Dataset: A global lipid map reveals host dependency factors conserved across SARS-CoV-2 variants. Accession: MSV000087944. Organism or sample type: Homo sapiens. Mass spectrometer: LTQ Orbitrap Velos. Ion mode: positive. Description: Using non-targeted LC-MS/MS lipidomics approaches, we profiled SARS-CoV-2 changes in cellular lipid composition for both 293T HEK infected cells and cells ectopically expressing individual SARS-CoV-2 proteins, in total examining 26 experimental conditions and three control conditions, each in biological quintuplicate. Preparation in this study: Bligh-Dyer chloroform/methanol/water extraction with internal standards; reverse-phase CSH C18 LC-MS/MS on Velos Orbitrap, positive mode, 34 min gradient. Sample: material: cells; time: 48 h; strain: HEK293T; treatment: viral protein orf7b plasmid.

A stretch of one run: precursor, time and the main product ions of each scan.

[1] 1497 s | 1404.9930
1345.179 = 1000; 734.027 = 923; 1366.315 = 820; 1025.022 = 788
1387.308 = 655; 1158.946 = 651; 1322.558 = 567; 877.730 = 499
746.764 = 490; 1347.153 = 412; 812.532 = 411; 858.904 = 343
844.525 = 329; 903.822 = 326; 840.758 = 325; 1348.054 = 312
530.226 = 298; 1333.543 = 287; 984.521 = 279; 853.609 = 241
1254.905 = 240; 857.462 = 232; 1103.272 = 214; 868.321 = 192
959.600 = 187; 1064.670 = 175; 864.968 = 172; 1219.079 = 166
830.926 = 144; 1323.217 = 142; 1041.929 = 138; 1321.535 = 122
858.126 = 72

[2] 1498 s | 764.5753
746.599 = 1000; 745.616 = 542; 623.545 = 162; 748.689 = 146
704.556 = 106; 706.570 = 101; 184.011 = 81; 682.314 = 72
747.593 = 71; 663.604 = 68; 705.720 = 67; 721.516 = 63
703.449 = 61; 662.968 = 53; 617.782 = 48; 340.032 = 48
622.701 = 47; 640.872 = 47; 510.381 = 46; 378.242 = 43
509.378 = 40; 605.605 = 38; 720.529 = 37; 666.713 = 33
579.276 = 33; 679.274 = 33; 554.556 = 31; 577.638 = 31
753.064 = 27; 541.509 = 26; 392.319 = 26; 452.409 = 25
367.327 = 25; 480.309 = 23; 395.289 = 23; 435.269 = 22

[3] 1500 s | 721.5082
703.568 = 1000; 702.577 = 643; 366.283 = 480; 661.539 = 445
184.070 = 434; 338.372 = 392; 437.245 = 298; 604.596 = 215
465.272 = 192; 597.493 = 187; 533.394 = 180; 184.976 = 177
713.277 = 177; 581.478 = 173; 704.818 = 142; 578.342 = 136
610.329 = 122; 382.413 = 119; 684.815 = 116; 309.213 = 110
464.380 = 109; 517.492 = 109; 663.127 = 107; 556.372 = 107
394.362 = 105; 639.218 = 103; 580.649 = 102; 283.270 = 102
594.514 = 102; 493.722 = 98; 633.470 = 97; 675.480 = 96
663.814 = 94; 351.411 = 94; 640.073 = 93; 571.250 = 91

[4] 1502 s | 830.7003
184.023 = 1000; 830.693 = 573; 787.635 = 40; 770.863 = 33
788.642 = 16; 566.548 = 12; 689.736 = 12; 811.646 = 10

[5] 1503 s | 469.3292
329.147 = 1000; 451.269 = 166; 409.314 = 105; 411.250 = 93
452.265 = 83; 387.089 = 70; 343.230 = 51; 170.984 = 51
297.193 = 34; 185.087 = 27; 410.126 = 24; 433.434 = 23
283.306 = 23; 427.927 = 21; 321.305 = 20; 426.371 = 19
315.272 = 17; 211.084 = 16; 371.220 = 16; 387.864 = 15
322.392 = 15; 397.194 = 14; 386.160 = 13; 120.912 = 13
370.091 = 13; 260.302 = 13; 301.130 = 11; 156.105 = 11
423.451 = 10

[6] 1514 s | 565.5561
309.201 = 1000; 297.283 = 557; 291.274 = 539; 253.178 = 388
281.247 = 377; 169.135 = 310; 183.188 = 291; 155.121 = 265
239.135 = 255; 127.120 = 210; 141.155 = 206; 197.210 = 206
113.024 = 170; 257.301 = 96; 547.526 = 84; 327.379 = 81
211.255 = 64; 165.184 = 61; 123.136 = 53; 151.080 = 53
263.243 = 52; 137.175 = 52; 310.368 = 51; 282.347 = 40
179.069 = 39; 225.143 = 38; 267.289 = 36; 235.269 = 34
548.406 = 32; 221.187 = 30; 125.117 = 26; 298.323 = 22
505.540 = 15; 207.174 = 15; 537.675 = 13; 139.182 = 11

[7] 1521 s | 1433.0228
858.447 = 1000; 886.531 = 604; 853.465 = 573; 885.547 = 569
872.411 = 523; 871.779 = 390; 839.495 = 346; 1374.888 = 331
765.492 = 325; 857.731 = 325; 897.515 = 309; 1300.797 = 271
1414.814 = 265; 1178.806 = 259; 704.271 = 245; 1376.895 = 233
1203.198 = 222; 1372.114 = 206; 851.414 = 186; 576.381 = 178
1401.143 = 172; 741.736 = 168; 581.432 = 168; 903.865 = 164
880.507 = 163; 1399.242 = 159; 561.466 = 155; 840.436 = 154
884.564 = 150; 573.599 = 148; 1430.883 = 145; 1156.795 = 138
843.082 = 130; 760.395 = 130; 854.390 = 124; 600.426 = 117

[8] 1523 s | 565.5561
309.337 = 1000; 297.339 = 528; 281.289 = 454; 253.315 = 273
169.217 = 237; 547.492 = 235; 155.149 = 225; 127.145 = 216
197.159 = 189; 183.212 = 185; 141.171 = 156; 113.047 = 143
310.313 = 111; 548.457 = 96; 151.040 = 80; 282.214 = 79
123.143 = 71; 211.271 = 62; 257.274 = 55; 325.293 = 49
483.439 = 49; 505.409 = 36; 326.845 = 35; 267.248 = 34
179.090 = 34; 165.176 = 32; 507.275 = 27; 313.187 = 27
125.111 = 26; 193.155 = 25; 537.630 = 24; 238.207 = 23
497.333 = 21; 207.141 = 19; 477.420 = 17; 427.359 = 17

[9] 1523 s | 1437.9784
274.970 = 1000; 589.519 = 451; 575.504 = 416; 256.958 = 105
561.490 = 90; 237.221 = 50; 95.085 = 48; 603.537 = 43
563.506 = 30; 97.101 = 30; 849.463 = 30; 723.434 = 29
320.945 = 29; 121.101 = 28; 206.971 = 28; 675.677 = 27
137.132 = 27; 1347.047 = 27; 128.098 = 27; 771.531 = 27
253.120 = 26; 314.778 = 26; 834.533 = 26; 1097.153 = 26
1432.848 = 26; 796.424 = 25; 518.655 = 25; 125.097 = 25
359.789 = 24; 189.936 = 24; 281.213 = 24; 229.197 = 23
145.816 = 23; 152.940 = 23; 195.004 = 22; 206.205 = 22

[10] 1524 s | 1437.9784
863.495 = 1000; 849.499 = 984; 589.524 = 384; 575.541 = 324
877.582 = 229; 835.477 = 208; 603.657 = 111; 561.524 = 80
875.574 = 49; 837.580 = 36; 831.648 = 31; 861.946 = 28
845.516 = 27; 601.570 = 16; 847.420 = 13; 821.600 = 12
851.482 = 11; 889.611 = 11; 864.467 = 11; 563.405 = 10

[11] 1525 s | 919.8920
369.348 = 1000; 605.599 = 802; 338.306 = 159; 268.300 = 93
919.892 = 80; 102.055 = 16; 351.338 = 15

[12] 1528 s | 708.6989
650.704 = 1000; 632.756 = 850; 690.617 = 467; 651.770 = 379
648.669 = 293; 618.851 = 288; 652.670 = 215; 660.566 = 213
503.296 = 199; 411.306 = 158; 610.630 = 157; 466.228 = 156
450.529 = 135; 382.408 = 131; 274.268 = 127; 451.541 = 110
603.820 = 102; 691.387 = 100; 441.343 = 89; 184.158 = 88
395.312 = 68; 330.764 = 63; 406.401 = 58; 676.799 = 49
236.198 = 48; 403.388 = 41; 672.876 = 29; 587.211 = 22
180.023 = 19

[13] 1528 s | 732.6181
184.074 = 1000; 672.628 = 836; 120.996 = 709; 674.634 = 301
102.985 = 151; 193.016 = 136; 714.629 = 31; 435.444 = 24
285.281 = 24; 209.112 = 23; 210.894 = 23; 111.117 = 23
517.020 = 21; 159.907 = 20; 508.409 = 20; 362.207 = 20
172.224 = 20; 483.457 = 20; 446.836 = 19; 616.000 = 19
97.102 = 17

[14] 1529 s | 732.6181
715.369 = 1000; 672.663 = 308; 674.704 = 107; 713.665 = 66
463.374 = 51; 445.156 = 23; 373.203 = 19; 184.005 = 18
716.204 = 11

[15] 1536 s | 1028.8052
1028.805 = 1000; 764.657 = 991; 998.878 = 337; 504.440 = 262
1010.800 = 204; 845.796 = 202; 969.925 = 162; 969.042 = 161
946.799 = 122; 746.557 = 118; 522.476 = 107; 970.753 = 101
968.275 = 100; 982.885 = 81; 1010.059 = 65; 992.590 = 59
842.836 = 56; 926.633 = 56; 727.362 = 52; 887.982 = 52
884.788 = 52; 996.934 = 51; 744.807 = 46; 1011.618 = 44
846.602 = 44; 921.931 = 41; 882.902 = 41; 736.814 = 39
476.348 = 38; 766.525 = 38; 328.204 = 37; 995.161 = 37
776.395 = 35; 520.438 = 34; 986.852 = 33; 384.397 = 32

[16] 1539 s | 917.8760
367.333 = 1000; 605.600 = 407; 917.878 = 304; 338.306 = 101
268.301 = 54; 618.596 = 22; 101.985 = 13; 580.581 = 11

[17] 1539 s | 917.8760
605.884 = 1000; 899.938 = 181; 618.649 = 34; 899.330 = 27
580.662 = 21; 338.366 = 19; 268.316 = 15

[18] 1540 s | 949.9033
399.359 = 1000; 605.600 = 735; 338.306 = 163; 268.301 = 73
949.903 = 40; 132.066 = 21; 399.283 = 11

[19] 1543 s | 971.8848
940.026 = 1000; 941.017 = 469; 896.020 = 46; 840.985 = 43
953.988 = 41; 955.031 = 26; 634.771 = 25

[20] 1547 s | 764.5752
746.643 = 1000; 745.679 = 531; 497.586 = 120; 623.643 = 92
184.123 = 88; 748.608 = 84; 729.677 = 75; 521.481 = 70
747.714 = 61; 505.523 = 47; 704.692 = 47; 706.816 = 38
720.583 = 37; 663.587 = 37; 493.594 = 36; 728.511 = 36
549.608 = 35; 309.146 = 33; 762.942 = 33; 701.668 = 32
479.368 = 32; 607.261 = 32; 551.824 = 26; 677.919 = 24
638.493 = 23; 463.374 = 23; 492.489 = 23; 650.790 = 22
733.595 = 22; 478.345 = 22; 682.354 = 21; 469.407 = 21
519.606 = 20; 507.458 = 20; 494.715 = 20; 705.692 = 19

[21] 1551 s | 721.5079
703.590 = 1000; 397.252 = 511; 702.521 = 334; 661.559 = 322
183.942 = 301; 663.600 = 251; 639.481 = 245; 465.046 = 222
492.494 = 173; 653.310 = 167; 366.412 = 149; 559.426 = 137
636.530 = 134; 691.340 = 129; 239.069 = 113; 685.802 = 103
493.429 = 100; 463.356 = 100; 583.598 = 98; 491.469 = 95
605.024 = 95; 391.302 = 91; 712.126 = 91; 471.290 = 84
658.462 = 83; 447.142 = 81; 319.130 = 79; 503.968 = 78
577.601 = 77; 589.535 = 76; 355.327 = 71; 437.359 = 71
704.322 = 70; 395.960 = 67; 525.275 = 67; 414.405 = 65

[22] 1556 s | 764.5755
746.662 = 1000; 745.693 = 530; 663.542 = 102; 704.788 = 93
748.600 = 79; 747.596 = 64; 706.741 = 59; 521.563 = 57
493.484 = 55; 640.703 = 55; 705.787 = 53; 519.495 = 42
720.745 = 40; 729.751 = 39; 623.609 = 39; 184.034 = 37
679.861 = 37; 721.663 = 36; 618.924 = 34; 478.801 = 31
378.172 = 29; 696.396 = 29; 579.462 = 29; 682.531 = 29
529.634 = 29; 651.997 = 27; 728.709 = 25; 577.709 = 23
665.780 = 23; 494.496 = 23; 718.498 = 23; 523.700 = 22
424.749 = 22; 659.773 = 22; 498.478 = 21; 605.650 = 20

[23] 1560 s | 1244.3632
1227.142 = 1000; 1226.032 = 467; 1228.035 = 456; 897.815 = 341
1185.113 = 286; 923.790 = 236; 1185.967 = 188; 905.580 = 162
896.851 = 152; 1209.078 = 146; 1194.684 = 133; 1162.666 = 132
1096.294 = 129; 1176.933 = 126; 1198.555 = 121; 1163.380 = 95
728.786 = 94; 1207.962 = 89; 1113.298 = 81; 952.249 = 81
929.028 = 80; 1112.118 = 79; 1183.862 = 74; 1084.010 = 71
686.396 = 68; 878.476 = 68; 1078.556 = 64; 1104.898 = 62
1189.281 = 62; 1080.873 = 61; 1145.052 = 60; 1201.979 = 52
555.467 = 48; 904.005 = 48; 1072.133 = 43; 641.468 = 41

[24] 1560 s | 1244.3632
1226.051 = 1000; 1227.050 = 785; 922.803 = 235; 923.860 = 208
1224.962 = 166; 1183.967 = 155; 1147.711 = 123; 939.354 = 117
1111.964 = 113; 1104.196 = 105; 904.621 = 101; 825.953 = 97
1162.118 = 96; 905.667 = 95; 896.749 = 95; 618.583 = 89
967.707 = 89; 944.688 = 86; 1193.622 = 82; 940.016 = 80
1209.138 = 80; 1123.472 = 78; 1102.292 = 76; 667.675 = 76
876.828 = 73; 965.721 = 63; 802.727 = 60; 778.650 = 60
1039.878 = 56; 910.636 = 55; 1166.641 = 51; 1085.790 = 49
924.804 = 49; 1127.951 = 45; 1126.118 = 45; 1126.848 = 44

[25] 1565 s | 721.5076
703.833 = 1000; 702.893 = 788; 184.113 = 710; 397.303 = 695
661.561 = 653; 437.327 = 483; 338.154 = 455; 639.325 = 395
636.364 = 387; 364.381 = 382; 519.487 = 341; 595.408 = 333
663.558 = 317; 464.536 = 292; 581.074 = 272; 497.364 = 230
597.653 = 212; 492.479 = 202; 463.416 = 176; 623.586 = 173
704.678 = 162; 453.128 = 156; 685.721 = 150; 521.451 = 147
185.021 = 147; 631.645 = 140; 449.431 = 139; 352.266 = 137
665.450 = 134; 553.318 = 133; 493.554 = 128; 520.526 = 122
217.258 = 121; 652.643 = 116; 415.272 = 116; 336.276 = 115

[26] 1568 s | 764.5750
493.455 = 1000; 465.419 = 444; 547.469 = 404; 521.577 = 333
746.643 = 278; 575.589 = 277; 747.688 = 246; 519.527 = 229
745.611 = 150; 495.483 = 112; 603.613 = 34; 491.461 = 33
729.572 = 30; 507.462 = 29; 494.851 = 21; 704.035 = 20
549.592 = 20; 748.556 = 14; 520.959 = 13; 497.590 = 12
522.515 = 11

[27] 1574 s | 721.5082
703.655 = 1000; 663.383 = 756; 702.658 = 576; 397.287 = 540
595.384 = 410; 184.089 = 387; 639.259 = 337; 465.369 = 282
653.479 = 247; 661.486 = 204; 704.556 = 201; 605.377 = 178
599.450 = 148; 366.418 = 145; 469.297 = 144; 597.562 = 143
677.840 = 142; 660.849 = 142; 463.197 = 127; 687.572 = 115
675.056 = 114; 590.398 = 106; 636.134 = 104; 684.879 = 103
197.213 = 103; 584.915 = 102; 513.503 = 101; 389.239 = 101
618.416 = 99; 607.451 = 95; 407.422 = 93; 664.011 = 90
185.198 = 89; 686.644 = 89; 461.450 = 88; 440.315 = 88

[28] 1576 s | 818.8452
551.609 = 1000; 552.260 = 591; 268.317 = 434; 605.633 = 182
800.831 = 20; 533.600 = 16

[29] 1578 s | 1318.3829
1301.025 = 1000; 1269.213 = 732; 1253.867 = 568; 992.019 = 463
1268.378 = 405; 686.438 = 261; 1263.084 = 251; 1202.336 = 49

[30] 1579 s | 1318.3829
1251.532 = 1000; 1260.801 = 559; 1300.739 = 386; 1257.963 = 384
1063.905 = 345; 1140.640 = 215; 1299.623 = 187; 1227.940 = 186
1302.995 = 179; 1282.718 = 173; 1274.360 = 148; 1178.708 = 134
687.524 = 101; 1229.946 = 76

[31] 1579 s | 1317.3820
1299.129 = 1000; 1300.150 = 205; 1259.889 = 146; 1229.445 = 133
645.999 = 115; 1258.850 = 112; 1281.129 = 105; 1034.930 = 102
1268.185 = 95; 1235.609 = 93; 1036.525 = 91; 1272.613 = 83
1279.777 = 80; 1257.442 = 78; 1275.341 = 78; 1040.015 = 69
1219.163 = 68; 1037.738 = 67; 1203.280 = 59; 1241.927 = 56
1296.981 = 50; 1255.059 = 42; 1227.445 = 31

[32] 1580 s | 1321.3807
1304.040 = 1000; 1303.331 = 567; 1253.553 = 508; 1263.806 = 505
1269.970 = 502; 1262.098 = 490; 1282.240 = 364; 971.744 = 360
418.681 = 315; 1189.115 = 296; 1291.902 = 229; 671.647 = 213
1239.840 = 206; 1271.853 = 196; 946.918 = 195; 1266.976 = 179
951.341 = 170; 1173.443 = 162; 1270.734 = 124; 1279.555 = 81
714.746 = 63; 949.938 = 54

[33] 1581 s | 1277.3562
429.121 = 1000; 355.060 = 908; 1260.180 = 668; 430.130 = 537
1243.066 = 509; 503.098 = 472; 341.043 = 388; 1261.037 = 379
282.033 = 339; 504.243 = 307; 1217.214 = 283; 431.114 = 280
356.778 = 261; 1218.174 = 256; 1220.292 = 249; 415.149 = 234
1218.951 = 204; 1019.977 = 202; 1241.910 = 201; 281.130 = 188
264.960 = 161; 1238.916 = 160; 1193.910 = 156; 343.213 = 155
1018.809 = 151; 267.117 = 137; 1262.149 = 135; 505.130 = 134
1095.227 = 134; 1035.813 = 128; 1022.222 = 127; 1244.229 = 118
1225.160 = 109; 1206.239 = 105; 1188.296 = 103; 1235.307 = 100

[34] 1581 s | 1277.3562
1260.007 = 1000; 429.082 = 810; 355.049 = 653; 356.018 = 606
340.958 = 462; 1258.896 = 339; 281.055 = 282; 1224.158 = 280
502.948 = 264; 325.019 = 243; 430.062 = 242; 1217.816 = 219
1248.124 = 175; 369.041 = 171; 415.162 = 166; 1242.003 = 157
1231.702 = 154; 282.092 = 147; 1207.108 = 143; 1218.850 = 141
1249.247 = 135; 504.088 = 134; 1241.224 = 122; 295.044 = 120
1166.779 = 115; 1216.990 = 115; 327.227 = 112; 981.057 = 105
1221.453 = 100; 1020.365 = 97; 1208.789 = 96; 1155.858 = 93
577.465 = 93; 266.898 = 92; 1189.089 = 92; 971.814 = 87

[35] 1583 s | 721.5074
703.611 = 1000; 184.092 = 632; 702.848 = 552; 639.505 = 515
653.160 = 460; 595.281 = 351; 704.587 = 329; 636.426 = 310
437.289 = 310; 366.317 = 275; 364.327 = 269; 660.999 = 269
581.053 = 235; 663.613 = 230; 679.283 = 220; 365.405 = 212
605.491 = 206; 397.289 = 199; 465.294 = 199; 464.301 = 185
185.009 = 181; 363.199 = 172; 661.708 = 169; 483.529 = 169
436.508 = 142; 481.320 = 142; 579.729 = 140; 407.382 = 140
571.392 = 137; 339.248 = 136; 369.244 = 129; 707.348 = 124
591.661 = 120; 484.406 = 119; 340.417 = 118; 587.815 = 115

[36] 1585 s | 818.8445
551.671 = 1000; 552.289 = 394; 268.313 = 262; 605.625 = 113
800.760 = 13

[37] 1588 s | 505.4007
487.439 = 1000; 253.101 = 996; 488.523 = 787; 445.249 = 468
497.114 = 415; 447.227 = 358; 486.771 = 357; 354.843 = 286
446.099 = 278; 436.878 = 223; 335.189 = 210; 297.307 = 201
329.246 = 157; 266.980 = 156; 459.385 = 145; 423.056 = 134
417.275 = 126; 361.215 = 110; 153.199 = 109; 496.186 = 101
448.518 = 98; 121.123 = 95; 461.423 = 95; 431.460 = 95
367.299 = 92; 429.140 = 89; 144.854 = 88; 271.133 = 87
416.378 = 83; 363.321 = 79; 211.081 = 79; 243.009 = 76
332.341 = 76; 403.422 = 73; 465.067 = 72; 357.221 = 70

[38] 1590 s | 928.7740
910.800 = 1000; 911.863 = 219; 796.737 = 103; 643.624 = 94
868.733 = 85; 646.533 = 79; 671.556 = 77; 644.748 = 47
478.404 = 39; 745.822 = 35; 645.513 = 32; 672.650 = 29
627.746 = 28; 690.698 = 28; 845.924 = 26; 846.838 = 26
496.555 = 23; 854.119 = 22; 628.628 = 21; 880.913 = 21
870.943 = 19; 898.931 = 19; 718.859 = 18; 642.519 = 18
841.368 = 17; 893.832 = 17; 618.750 = 16; 319.338 = 15
617.656 = 15; 887.327 = 15; 323.275 = 15; 869.985 = 15
616.607 = 13; 843.636 = 13; 450.427 = 13; 743.541 = 13

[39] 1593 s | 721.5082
663.389 = 1000; 184.124 = 853; 702.784 = 714; 639.146 = 678
703.663 = 655; 397.353 = 562; 661.437 = 424; 595.319 = 422
597.650 = 406; 600.650 = 294; 366.415 = 284; 647.446 = 269
437.362 = 242; 601.628 = 239; 704.680 = 224; 356.414 = 223
454.329 = 219; 343.366 = 198; 464.412 = 196; 675.234 = 170
483.759 = 158; 535.352 = 154; 325.190 = 150; 637.421 = 149
427.423 = 144; 701.526 = 142; 580.567 = 141; 652.974 = 141
498.446 = 140; 531.226 = 139; 660.379 = 136; 479.366 = 136
399.346 = 130; 469.412 = 130; 503.374 = 126; 465.478 = 120

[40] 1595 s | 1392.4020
847.675 = 1000; 1344.431 = 895; 1349.371 = 504; 1333.361 = 355
1276.280 = 290; 1376.313 = 269; 915.018 = 244; 977.839 = 224
1305.458 = 164; 1375.091 = 84; 1352.259 = 73
